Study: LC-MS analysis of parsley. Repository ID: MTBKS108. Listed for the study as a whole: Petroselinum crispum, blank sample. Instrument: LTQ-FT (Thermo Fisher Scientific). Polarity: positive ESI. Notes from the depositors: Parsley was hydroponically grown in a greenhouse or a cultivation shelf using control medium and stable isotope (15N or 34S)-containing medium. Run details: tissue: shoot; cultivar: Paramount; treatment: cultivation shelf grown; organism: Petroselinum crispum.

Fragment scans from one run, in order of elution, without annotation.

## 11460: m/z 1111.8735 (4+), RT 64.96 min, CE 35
1518.622:76 1093.922:62 1093.035:62 1071.062:54 1067.684:65 1064.237:75 1020.362:100 1013.689:92 960.587:70 866.831:96 651.601:35 441.766:62

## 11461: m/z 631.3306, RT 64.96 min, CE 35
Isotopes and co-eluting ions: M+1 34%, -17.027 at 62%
613.315:66 612.457:14 469.346:29 451.257:100 433.354:58 415.344:96 397.237:12 391.271:19 377.376:12 359.345:30 349.272:37 341.248:27 323.184:26 307.265:65 305.347:15 251.172:13 233.150:14 215.248:22

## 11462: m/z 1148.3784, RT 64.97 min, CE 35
1066.496:11 994.738:13 963.091:12 961.652:100 939.209:19 926.013:31 912.202:10 905.122:28 877.393:17 876.524:64 869.560:10 855.304:10 848.711:19 827.270:38 770.548:22 763.568:12 761.489:30 639.953:14

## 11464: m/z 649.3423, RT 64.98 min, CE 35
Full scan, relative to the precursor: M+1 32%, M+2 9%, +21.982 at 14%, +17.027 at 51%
634.684:19 632.119:15 631.243:100 630.572:91 619.220:18 617.601:46 613.172:19 605.502:59 604.847:24 590.496:15 589.442:15 588.613:18 568.323:22 496.861:17 494.740:13 492.220:13 487.474:21 408.421:19

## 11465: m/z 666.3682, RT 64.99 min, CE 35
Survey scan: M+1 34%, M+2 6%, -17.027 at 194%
648.516:100 647.863:89 646.348:13 638.542:36 637.606:19 634.485:47 631.590:35 629.436:20 625.945:28 622.627:33 601.883:30 590.348:15 573.223:18 551.918:19 526.579:11 486.811:21 469.275:31 307.258:22

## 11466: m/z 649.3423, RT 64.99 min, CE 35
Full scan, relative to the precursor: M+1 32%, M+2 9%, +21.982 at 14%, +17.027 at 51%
641.535:14 640.245:12 633.384:9 632.470:100 631.532:56 622.450:7 618.352:15 617.498:11 613.456:8 604.369:8 588.513:10 564.079:8 519.057:25 511.763:10 505.223:10 491.445:7 271.127:14 184.115:15

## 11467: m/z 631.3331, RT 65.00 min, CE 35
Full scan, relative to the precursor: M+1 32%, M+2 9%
613.481:32 612.788:16 469.435:34 451.268:100 433.336:68 415.392:75 391.266:20 377.362:13 359.223:13 349.325:20 341.259:34 323.292:29 307.337:56 305.271:13 287.354:15 275.305:15 233.118:16 215.242:23

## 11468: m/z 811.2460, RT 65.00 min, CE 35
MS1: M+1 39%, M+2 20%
793.264:2 792.465:2 725.178:3 563.258:10 519.188:100 500.998:3 475.198:4 433.134:8 271.161:74

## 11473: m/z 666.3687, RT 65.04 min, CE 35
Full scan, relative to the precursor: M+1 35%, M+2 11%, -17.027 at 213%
648.698:100 647.598:45 631.393:32 603.100:15 587.046:15 586.369:22 573.620:14 561.324:18 559.012:15 510.923:23 487.063:40 469.332:35 458.239:20 437.377:19 408.447:14 355.318:19 325.263:77 221.245:26

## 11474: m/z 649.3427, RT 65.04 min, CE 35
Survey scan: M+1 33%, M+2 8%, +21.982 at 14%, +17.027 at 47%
632.390:100 631.254:50 623.119:7 618.262:25 614.323:9 605.804:10 605.073:12 596.832:9 557.435:7 532.072:7 509.714:8 485.303:8 458.677:7 452.453:7 433.911:11 379.126:7 271.171:16 184.180:7

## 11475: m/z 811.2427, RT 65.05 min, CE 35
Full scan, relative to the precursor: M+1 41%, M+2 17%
793.317:3 725.208:4 563.183:6 519.137:100 475.211:3 433.210:6 313.155:3 271.078:87

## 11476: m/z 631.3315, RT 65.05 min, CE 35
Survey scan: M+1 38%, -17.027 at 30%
613.409:15 469.407:28 451.367:100 433.386:53 415.385:79 391.312:17 377.274:11 361.253:15 359.359:12 349.333:22 341.294:29 323.190:19 317.290:12 307.321:55 305.116:16 299.292:14 233.230:20 215.174:22

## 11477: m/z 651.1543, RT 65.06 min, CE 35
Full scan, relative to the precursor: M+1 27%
633.498:3 632.363:5 565.213:6 519.204:58 475.132:3 433.135:6 271.049:100

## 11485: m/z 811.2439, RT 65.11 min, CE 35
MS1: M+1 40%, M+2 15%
793.377:3 725.192:5 563.336:8 519.158:100 475.166:4 433.182:10 313.222:4 271.064:76

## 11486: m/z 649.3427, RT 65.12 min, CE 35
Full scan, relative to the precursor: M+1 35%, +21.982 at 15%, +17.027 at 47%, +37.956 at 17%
633.037:20 632.408:100 631.344:59 614.443:17 606.529:25 605.389:16 596.332:14 588.889:14 586.240:16 568.512:14 545.876:17 534.405:15 528.134:15 519.211:31 509.518:19 457.383:41 387.662:14 183.933:34

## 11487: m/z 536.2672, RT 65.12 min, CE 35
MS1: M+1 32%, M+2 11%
518.257:3 390.265:3 372.262:100 354.296:9

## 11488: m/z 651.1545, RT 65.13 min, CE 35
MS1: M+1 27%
633.221:5 632.402:3 565.074:4 519.239:58 475.152:5 433.104:5 271.072:100

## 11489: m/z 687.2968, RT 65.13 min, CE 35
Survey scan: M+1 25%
678.036:22 669.365:77 668.327:71 654.600:17 650.167:21 644.224:13 629.608:16 627.421:24 622.369:13 618.925:15 601.702:14 553.237:14 545.256:13 525.375:37 455.245:100 438.102:21 414.353:20 281.074:31

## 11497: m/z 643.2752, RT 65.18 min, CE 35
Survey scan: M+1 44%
611.323:100 610.683:8 490.284:4

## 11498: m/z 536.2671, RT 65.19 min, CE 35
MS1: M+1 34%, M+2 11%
518.229:4 390.314:4 372.298:100 354.263:9 326.334:2

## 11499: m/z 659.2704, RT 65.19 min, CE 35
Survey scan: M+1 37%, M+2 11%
641.419:5 627.220:100 599.472:3 583.400:13 494.144:3 303.259:2

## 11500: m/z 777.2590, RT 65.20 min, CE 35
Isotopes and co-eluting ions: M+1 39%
759.363:2 691.220:7 529.237:6 519.123:71 475.136:3 433.142:6 313.176:3 271.072:100

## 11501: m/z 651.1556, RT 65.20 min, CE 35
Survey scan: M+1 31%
633.381:2 632.379:4 565.249:6 519.162:56 475.122:4 433.109:6 271.076:100

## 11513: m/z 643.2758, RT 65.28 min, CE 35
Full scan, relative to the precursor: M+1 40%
611.261:100 490.267:3 325.183:2

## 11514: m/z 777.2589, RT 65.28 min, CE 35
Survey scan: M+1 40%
759.267:3 691.175:6 529.190:4 519.155:77 501.112:2 475.137:5 433.074:7 271.097:100

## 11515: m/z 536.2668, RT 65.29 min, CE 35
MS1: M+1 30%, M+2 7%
518.296:3 390.297:3 372.281:100 354.254:8

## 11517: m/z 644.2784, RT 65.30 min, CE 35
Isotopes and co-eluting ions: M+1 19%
612.288:33 611.304:100 490.216:4 478.206:3 325.129:3

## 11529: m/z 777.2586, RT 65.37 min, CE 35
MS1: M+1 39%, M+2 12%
691.306:8 529.285:5 519.155:72 475.084:4 433.267:6 313.213:3 271.098:100

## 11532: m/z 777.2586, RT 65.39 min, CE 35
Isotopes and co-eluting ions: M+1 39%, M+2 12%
692.164:5 691.122:3 530.296:4 529.276:5 520.164:39 519.153:62 476.115:3 475.220:3 434.046:2 433.120:7 272.165:36 271.090:100

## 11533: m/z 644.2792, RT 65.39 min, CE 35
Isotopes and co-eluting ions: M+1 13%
612.296:39 611.317:100 490.200:4 478.234:3 325.263:3
